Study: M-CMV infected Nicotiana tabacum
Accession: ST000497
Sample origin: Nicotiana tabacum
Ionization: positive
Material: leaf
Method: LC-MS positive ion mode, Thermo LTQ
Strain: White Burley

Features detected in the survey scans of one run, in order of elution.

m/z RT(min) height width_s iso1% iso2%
669.1 3.11 1.8e4 4 - -
318.3 3.11 1.8e4 4 - -
284.2 3.11 1.7e4 2 - -
339.2 3.11 1.4e4 3 - -
317.3 3.11 1.4e4 2 - -
487.7 3.12 2.8e4 10 - -
223.2 3.12 2.1e4 9 - -
363.3 3.12 1.7e4 3 - -
566.1 3.12 1.3e4 9 - -
596.5 3.13 4.6e4 3 55 -
442.3 3.13 2.0e4 7 - -
265.4 3.13 1.7e4 4 - -
126.1 3.13 1.6e4 10 - -
672.0 3.13 1.5e4 3 - -
673.0 3.13 1.3e4 2 - -
282.2 3.13 1.3e4 4 - -
423.2 3.13 6.0e4 2 22 -
346.2 3.13 4.8e4 2 - -
347.4 3.13 3.7e4 3 - -
308.9 3.13 1.5e4 4 - -
418.1 3.14 3.2e4 2 - -
437.4 3.14 3.0e4 7 - -
303.5 3.14 2.2e4 4 - -
257.2 3.16 5.0e4 2 - -
568.1 3.16 2.6e4 9 - -
494.8 3.16 1.8e4 5 - -
242.2 3.16 1.6e4 3 - -
355.4 3.16 1.5e4 4 - -
325.2 3.16 1.4e4 6 - -
553.7 3.16 6.8e4 2 - -
356.0 3.16 4.3e4 3 37 -
340.2 3.16 2.3e4 2 - -
390.4 3.16 2.2e4 2 - -
552.5 3.16 2.1e4 3 - -
345.4 3.16 2.1e4 3 - -
361.2 3.16 1.6e4 2 - -
446.4 3.16 1.5e4 5 - -
341.4 3.16 1.4e4 5 - -
335.2 3.16 1.4e4 3 - -
621.3 3.16 1.3e4 4 43 -
481.6 3.16 1.3e4 2 - -
432.2 3.17 4.4e4 2 - -
436.8 3.17 4.4e4 3 - -
117.0 3.17 1.6e4 26 - -
349.4 3.17 1.6e4 2 - -
583.1 3.17 1.5e4 3 - -
295.1 3.18 3.4e4 4 - -
176.1 3.18 3.3e4 4 - -
436.6 3.18 2.5e4 6 - -
584.3 3.18 2.4e4 4 - -
856.7 3.18 1.8e4 3 31 -
486.1 3.18 1.5e4 3 - -
492.5 3.18 1.3e4 5 - -
310.1 3.18 1.3e4 7 - -
400.2 3.19 6.5e4 2 - -
366.2 3.19 1.6e4 2 - -
462.6 3.19 1.5e4 4 - -
588.4 3.19 1.4e4 3 - -
554.2 3.19 7.0e4 2 29 -
193.1 3.19 5.9e4 2 - -
600.5 3.19 2.3e4 4 - -
441.0 3.19 1.7e4 4 - -
324.3 3.19 1.6e4 13 - -
452.6 3.19 1.5e4 4 - -
155.1 3.19 1.5e4 4 - -
619.9 3.19 1.4e4 6 - -
491.4 3.19 1.4e4 6 - -
332.3 3.19 1.3e4 7 - -
222.1 3.20 1.9e4 3 - -
404.2 3.20 1.6e4 3 - -
354.4 3.20 1.5e4 3 - -
510.8 3.21 2.4e4 7 - -
710.5 3.21 1.8e4 1 51 -
299.2 3.21 1.6e4 6 - -
855.7 3.21 2.3e4 9 - -
511.3 3.21 2.3e4 8 - -
512.2 3.21 1.3e4 8 - -
290.1 3.21 1.3e4 3 - -
139.1 3.22 7.0e4 3 - -
726.5 3.22 4.6e4 2 40 -
538.2 3.22 4.0e4 2 34 -
348.3 3.22 2.8e4 3 - -
276.1 3.22 1.7e4 3 - -
317.3 3.22 1.3e4 5 - -
298.1 3.23 5.0e4 2 - -
262.2 3.23 2.9e4 3 - -
303.5 3.23 2.8e4 3 - -
156.0 3.23 2.2e4 3 - -
248.1 3.23 1.5e4 6 - -
887.6 3.23 1.4e4 4 66 -
434.3 3.23 6.8e4 4 32 -
540.2 3.23 4.7e4 2 - -
999.7 3.23 3.2e4 4 - -
511.7 3.23 2.8e4 5 - -
399.9 3.23 2.7e4 2 - -
517.2 3.23 2.7e4 2 - -
496.5 3.23 2.0e4 2 - -
359.4 3.23 1.8e4 2 - -
380.0 3.23 1.5e4 2 - -
700.2 3.24 4.7e4 2 25 -
396.3 3.24 1.4e4 2 - -
360.2 3.24 1.4e4 3 - -
510.3 3.24 1.3e4 13 - -
210.0 3.25 6.9e4 4 - -
468.1 3.25 3.4e4 3 - -
347.4 3.25 3.1e4 3 - -
397.2 3.25 1.4e4 2 43 -
189.1 3.25 5.4e4 4 - -
487.0 3.25 5.3e4 5 41 -
86.3 3.25 4.7e4 11 - -
190.1 3.25 2.6e4 10 - -
467.0 3.25 2.0e4 4 - -
512.9 3.25 1.9e4 2 - -
489.4 3.25 1.6e4 4 - -
490.3 3.25 1.6e4 3 - -
499.5 3.25 1.5e4 4 - -
413.3 3.25 1.4e4 2 - -
292.2 3.25 1.3e4 5 - -
807.4 3.25 1.3e4 2 38 -
427.2 3.25 1.3e4 2 - -
498.3 3.25 1.3e4 4 - -
492.2 3.26 4.8e4 2 38 27
231.1 3.26 3.9e4 2 - -
497.5 3.26 3.5e4 2 44 -
519.0 3.26 3.3e4 1 - -
423.3 3.26 3.2e4 4 - -
630.8 3.26 2.9e4 3 - -
500.3 3.26 2.6e4 4 - -
439.3 3.26 2.4e4 5 - -
451.7 3.26 2.4e4 6 - -
293.2 3.26 2.2e4 2 - -
686.7 3.26 2.1e4 1 47 -
350.3 3.26 1.9e4 4 - -
518.0 3.26 1.8e4 5 - -
269.1 3.26 1.7e4 2 - -
945.2 3.26 1.6e4 2 - -
550.0 3.26 1.4e4 3 - -
386.3 3.26 1.4e4 3 - -
638.3 3.26 1.4e4 2 - -
294.2 3.26 1.3e4 4 - -
685.7 3.27 2.5e4 5 - -
485.1 3.27 1.8e4 6 - -
351.2 3.27 1.4e4 2 - -
525.3 3.27 1.3e4 8 - -
172.2 3.28 6.7e4 4 - -
296.3 3.28 5.7e4 2 - -
295.4 3.28 5.4e4 3 - -
509.1 3.28 2.5e4 3 - -
297.2 3.28 2.0e4 5 - -
405.2 3.28 2.0e4 4 - -
540.2 3.28 6.7e4 2 49 -
404.0 3.28 3.7e4 2 - -
194.1 3.28 3.1e4 5 - -
527.7 3.28 2.1e4 2 - -
440.5 3.28 1.9e4 8 - -
486.4 3.28 1.8e4 4 - -
501.3 3.28 1.6e4 4 - -
504.0 3.28 1.6e4 4 - -
418.2 3.28 1.5e4 4 - -
545.5 3.28 1.3e4 3 - -
240.0 3.29 5.4e4 2 - -
516.4 3.29 2.8e4 6 - -
257.1 3.29 2.4e4 3 - -
288.1 3.29 2.0e4 4 - -
438.2 3.29 1.7e4 3 - -
452.2 3.29 1.5e4 7 - -
218.9 3.30 5.4e4 2 - -
268.1 3.30 3.2e4 4 - -
458.2 3.30 2.4e4 2 - -
250.1 3.30 2.1e4 3 - -
459.1 3.30 2.0e4 3 - -
481.4 3.30 2.0e4 2 - -
341.3 3.30 1.7e4 3 - -
273.2 3.30 1.7e4 5 - -
503.2 3.30 3.6e4 5 - -
644.2 3.30 3.0e4 3 37 -
649.5 3.30 1.7e4 2 - -
89.2 3.30 1.5e4 2 - -
515.3 3.30 1.5e4 9 - -
249.1 3.30 1.3e4 2 - -
462.5 3.31 3.9e4 2 - -
463.4 3.31 3.2e4 2 43 -
144.1 3.31 1.8e4 13 - -
524.4 3.31 1.7e4 6 - -
158.1 3.31 1.6e4 7 - -
390.5 3.31 1.3e4 7 - -
374.2 3.32 6.8e4 2 20 -
247.2 3.32 4.6e4 2 - -
90.1 3.32 4.0e4 35 - -
524.1 3.32 2.2e4 3 - -
484.9 3.32 1.9e4 6 - -
207.2 3.32 1.9e4 4 - -
379.2 3.32 1.8e4 6 - -
256.2 3.32 1.8e4 15 - -
224.1 3.32 2.6e4 9 - -
508.0 3.32 2.5e4 2 - -
379.3 3.32 2.0e4 2 - -
222.1 3.32 1.5e4 5 - -
484.3 3.32 1.5e4 6 - -
527.2 3.32 1.5e4 5 - -
406.1 3.33 3.2e4 6 - -
640.8 3.33 2.3e4 3 - -
337.0 3.33 2.3e4 6 - -
436.2 3.34 2.6e4 2 - -
407.2 3.34 2.3e4 2 - -
409.1 3.34 2.1e4 3 - -
342.2 3.34 2.1e4 1 - -
290.1 3.34 1.7e4 4 - -
365.3 3.34 1.6e4 3 - -
441.1 3.34 1.6e4 6 - -
496.3 3.34 1.6e4 4 - -
493.0 3.34 1.6e4 3 - -
555.4 3.34 1.6e4 2 - -
254.1 3.34 1.5e4 3 - -
582.7 3.34 1.4e4 2 - -
538.5 3.34 1.3e4 6 - -
302.2 3.34 6.7e4 3 - -
115.2 3.34 3.5e4 5 - -
710.5 3.34 2.6e4 2 61 -
364.3 3.34 2.1e4 3 - -
306.3 3.34 1.7e4 3 - -
282.2 3.34 1.4e4 5 - -
727.5 3.35 2.9e4 2 - -
687.7 3.35 2.8e4 5 - -
315.3 3.35 2.7e4 2 - -
307.2 3.35 2.5e4 3 - -
686.3 3.35 1.8e4 2 - -
706.9 3.35 1.4e4 6 - -
703.5 3.36 3.5e4 3 - -
726.6 3.36 2.6e4 4 - -
223.1 3.36 1.9e4 10 - -
316.2 3.36 1.8e4 3 - -
294.2 3.36 1.7e4 3 - -
415.5 3.36 1.6e4 2 - -
520.2 3.36 1.5e4 4 - -
130.1 3.37 1.8e4 21 - -
647.5 3.37 1.3e4 3 - -
564.4 3.38 6.9e4 2 - -
838.7 3.38 5.6e4 4 36 -
161.0 3.38 4.1e4 36 - -
94.2 3.38 4.0e4 17 - -
129.1 3.38 2.8e4 6 - -
386.9 3.38 2.3e4 3 - -
230.2 3.38 2.2e4 4 - -
470.3 3.38 2.0e4 5 - -
263.2 3.38 1.4e4 8 - -
471.3 3.38 1.4e4 3 - -
310.2 3.38 1.4e4 7 - -
427.5 3.38 2.3e4 5 - -
268.2 3.38 2.1e4 3 - -
255.2 3.38 1.8e4 4 - -
429.4 3.38 1.8e4 4 - -
82.4 3.38 1.8e4 4 - -
262.2 3.38 1.8e4 3 - -
853.7 3.38 1.7e4 6 63 -
443.2 3.38 1.6e4 6 - -
413.4 3.38 1.5e4 3 - -
100.0 3.38 1.4e4 9 - -
453.3 3.38 1.4e4 3 - -
229.1 3.39 2.8e4 3 - -
245.4 3.39 1.9e4 5 - -
429.8 3.39 1.7e4 6 - -
447.4 3.39 1.4e4 8 - -
855.7 3.39 1.3e4 7 - -
411.3 3.40 3.0e4 3 - -
431.3 3.40 2.3e4 4 - -
419.6 3.40 2.3e4 2 - -
435.4 3.40 2.1e4 5 - -
430.4 3.40 1.8e4 4 - -
537.3 3.40 1.3e4 4 - -
685.6 3.40 3.9e4 2 35 -
252.1 3.40 3.5e4 2 - -
535.1 3.40 3.4e4 3 - -
357.2 3.40 3.1e4 2 - -
329.3 3.40 2.7e4 3 - -
857.3 3.40 2.5e4 2 - -
257.2 3.40 2.4e4 4 - -
449.4 3.40 2.3e4 2 - -
541.3 3.40 2.0e4 2 - -
412.4 3.40 1.9e4 5 - -
446.4 3.40 1.9e4 3 - -
458.4 3.40 1.8e4 4 - -
452.1 3.40 1.8e4 3 - -
496.6 3.40 1.6e4 4 41 -
573.3 3.40 1.3e4 2 - -
535.9 3.41 6.1e4 3 - -
869.7 3.41 5.9e4 2 42 29
538.0 3.41 5.1e4 2 52 -
443.8 3.41 4.9e4 4 - -
305.2 3.41 4.8e4 2 - -
246.1 3.41 3.3e4 4 - -
324.2 3.41 2.6e4 2 - -
426.6 3.41 2.4e4 4 - -
450.4 3.41 1.5e4 3 - -
330.3 3.41 1.4e4 6 - -
856.7 3.41 1.3e4 4 - -
327.2 3.41 1.3e4 5 - -
473.5 3.42 4.0e4 3 - -
552.2 3.42 3.1e4 2 49 30
837.1 3.42 2.3e4 4 - -
437.6 3.42 1.6e4 6 - -
371.2 3.42 1.5e4 3 - -
519.2 3.42 1.5e4 4 - -
410.5 3.42 1.4e4 5 - -
251.2 3.42 1.3e4 3 - -
270.2 3.43 4.3e4 3 - -
384.1 3.43 2.6e4 3 - -
873.3 3.43 2.4e4 3 73 -
468.2 3.43 2.3e4 4 - -
177.1 3.43 1.5e4 8 - -
469.1 3.43 1.5e4 4 - -
707.6 3.43 1.5e4 1 - -
716.1 3.43 1.4e4 3 - -
454.8 3.43 1.4e4 2 31 -
740.5 3.43 1.3e4 3 - -
174.1 3.43 2.1e4 13 - -
550.4 3.43 1.4e4 3 - -
505.3 3.43 1.4e4 13 - -
303.3 3.44 4.7e4 3 - -
183.0 3.45 6.1e4 2 - -
173.1 3.45 6.1e4 2 - -
301.2 3.45 5.9e4 6 - -
312.5 3.45 3.6e4 2 - -
295.8 3.45 3.2e4 3 - -
325.2 3.45 2.3e4 2 - -
258.2 3.45 1.9e4 6 - -
445.4 3.45 1.7e4 6 - -
389.4 3.45 1.7e4 3 - -
98.8 3.45 3.3e4 50 - -
903.0 3.45 1.9e4 2 - -
314.1 3.45 1.4e4 10 - -
284.1 3.46 2.1e4 4 - -
228.1 3.46 2.0e4 3 - -
242.2 3.46 1.5e4 4 - -
219.1 3.47 5.0e4 2 - -
359.1 3.47 4.0e4 2 - -
608.6 3.47 3.9e4 2 30 -
175.1 3.47 3.2e4 3 - -
410.1 3.47 1.7e4 4 - -
291.2 3.47 1.7e4 4 - -
313.2 3.48 3.3e4 3 - -
508.0 3.48 2.5e4 3 - -
380.3 3.48 1.8e4 2 - -
525.4 3.48 1.7e4 6 - -
496.2 3.48 1.6e4 4 - -
509.3 3.48 1.4e4 2 - -
378.2 3.48 4.6e4 2 - -
383.4 3.48 3.3e4 2 - -
379.2 3.48 2.9e4 2 - -
176.1 3.48 2.9e4 4 - -
331.3 3.48 2.8e4 4 - -
295.1 3.48 2.7e4 8 - -
407.4 3.48 2.7e4 3 - -
146.1 3.48 2.1e4 3 - -
208.1 3.48 1.9e4 4 - -
467.4 3.48 1.9e4 2 - -
454.1 3.48 1.7e4 3 - -
361.4 3.48 1.5e4 5 - -
513.6 3.48 1.4e4 3 - -
482.2 3.49 7.0e4 2 27 -
487.4 3.49 4.8e4 3 36 20
232.1 3.49 4.7e4 4 - -
237.1 3.49 3.0e4 3 - -
377.3 3.49 2.7e4 4 - -
274.2 3.49 1.8e4 2 - -
349.2 3.49 1.8e4 2 - -
486.8 3.49 1.7e4 5 - -
459.6 3.49 1.5e4 8 - -
290.2 3.49 1.5e4 6 - -
316.3 3.49 1.4e4 4 - -
340.5 3.49 1.4e4 3 - -
328.3 3.49 1.3e4 7 - -
86.4 3.50 4.8e4 8 - -
347.3 3.50 3.1e4 2 - -
348.3 3.50 1.6e4 3 - -
538.1 3.51 5.3e4 3 36 -
342.2 3.51 1.6e4 3 - -
490.0 3.51 1.4e4 2 - -
292.3 3.51 2.3e4 2 - -
278.5 3.52 3.4e4 4 - -
92.4 3.53 4.8e4 2 - -
322.0 3.53 3.2e4 2 - -
327.3 3.53 3.2e4 2 - -
395.3 3.53 2.3e4 4 - -
440.7 3.53 1.3e4 10 - -
306.2 3.54 4.0e4 3 - -
839.5 3.54 2.2e4 1 - -
394.3 3.54 2.2e4 3 - -
350.2 3.54 1.6e4 3 - -
105.1 3.55 3.0e4 8 - -
569.4 3.55 3.0e4 3 - -
666.7 3.55 3.0e4 2 - -
470.2 3.55 1.7e4 2 - -
311.3 3.55 1.6e4 3 - -
851.7 3.55 1.3e4 3 65 -
335.3 3.56 4.7e4 2 - -
821.2 3.56 4.0e4 2 31 -
485.5 3.56 3.6e4 2 - -
473.5 3.56 1.5e4 5 - -
518.2 3.56 5.0e4 2 - -
